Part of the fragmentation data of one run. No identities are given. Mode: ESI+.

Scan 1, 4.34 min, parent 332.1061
86.0676;313
105.0330;496
121.1009;478
139.9891;356
140.0141;2905
142.0150;478
149.0599;10000
150.0651;1148
151.0984;339
173.1368;304
177.0300;3757
195.0405;809
195.1034;313
227.1198;435
286.2195;895
287.2215;365
312.2255;435
314.2190;304
332.1068;8086

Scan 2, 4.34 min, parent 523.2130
105.0351;1349
141.0930;635
157.1013;655
219.1707;674
287.1299;814
296.0828;655
325.1664;655
337.0989;674
337.1268;734
338.3425;793
343.1970;714
347.2298;655
403.1748;873
404.2523;793
463.1981;1310
464.2052;1031
487.3354;814
520.2977;1171
521.2734;933
521.3110;1031
521.3438;1111
523.2157;10000

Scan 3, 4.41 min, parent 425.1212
135.0563;604
139.1128;477
149.0248;604
163.0782;1002
176.9275;588
180.9894;1033
220.1097;747
224.7751;620
228.1327;493
240.1312;525
253.1860;540
293.1115;509
358.1396;525
363.1380;604
386.3111;1129
404.3331;509
407.2996;509
414.1267;588
423.1434;620
423.2276;1797
423.2640;1383
425.1248;10000

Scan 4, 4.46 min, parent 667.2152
337.1052;4309
338.1062;714
353.0998;10000
354.1023;1149

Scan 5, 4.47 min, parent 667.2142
99.0811;439
155.0983;389
183.0859;351
231.1373;577
261.1089;389
265.1353;615
323.7960;389
327.1728;540
335.2244;652
337.1038;5498
338.1089;1794
353.0358;690
353.0984;10000
354.1032;2070
391.1100;389
428.2035;452
441.1334;402
503.3000;439
520.3050;389
531.8562;439
665.4011;652
665.4530;427

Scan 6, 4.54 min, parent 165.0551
105.0312;578
106.0364;1250
120.0792;541
121.0295;4514
124.0875;989
138.1283;765
161.0352;634
165.0542;10000

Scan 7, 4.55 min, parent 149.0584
95.0494;251
104.9973;149
105.0343;2847
106.0364;156
121.0268;122
149.0598;10000

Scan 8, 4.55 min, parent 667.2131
119.0846;465
169.0927;706
181.1008;497
227.1436;528
335.1817;714
335.2115;473
337.0582;334
337.1052;10000
338.1075;1908
339.1069;380
353.1004;7720
354.1053;1575
355.0922;419
572.6917;318
587.2787;303
609.2513;629
610.2614;357

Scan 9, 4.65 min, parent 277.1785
81.0687;586
93.0694;338
121.1007;781
123.1136;302
137.0961;338
151.0338;355
155.9462;373
163.1082;338
165.0927;373
169.1020;444
181.1243;320
193.0888;338
203.1518;622
214.9299;640
215.0812;533
233.0674;568
238.1520;409
259.1585;338
260.9659;995
261.1470;373
266.1433;764
277.1755;10000

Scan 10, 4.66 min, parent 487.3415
123.0427;704
133.1057;841
149.0587;818
178.0884;637
191.1842;614
195.1417;795
199.0607;795
212.9793;704
215.0560;614
254.0464;728
255.1344;659
261.1057;1023
274.1868;682
285.2249;614
286.1089;682
319.1116;614
334.1786;750
376.6845;637
425.3434;614
471.3295;841
485.2742;614
487.3394;10000

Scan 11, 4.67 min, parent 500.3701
97.0262;880
121.0623;1302
128.0698;3682
149.0982;880
177.0517;977
239.1518;1108
261.1107;10000
261.1565;1075
262.1183;1857
285.0656;945
291.1526;1075
297.0742;1042
298.1686;1172
318.1828;912
319.1396;1302
337.1146;1205
338.9971;912
359.1541;1172
489.6813;945
497.2573;1498
497.3373;1075
500.3731;3486

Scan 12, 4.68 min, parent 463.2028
101.0564;614
125.0581;396
146.1040;396
159.0969;396
168.0690;396
206.0468;435
243.0835;665
243.1062;422
245.1188;550
252.0287;396
269.1915;473
313.1068;448
340.0595;422
341.1586;601
342.1416;576
347.1067;384
368.1712;396
370.3274;409
391.1768;396
393.9780;384
461.2852;627
463.1971;10000

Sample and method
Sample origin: Homo sapiens
MS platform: maXis
Study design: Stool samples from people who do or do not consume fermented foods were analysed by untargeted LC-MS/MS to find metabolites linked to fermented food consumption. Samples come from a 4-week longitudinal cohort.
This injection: material: feces
Project: Danone fermentation study
Repository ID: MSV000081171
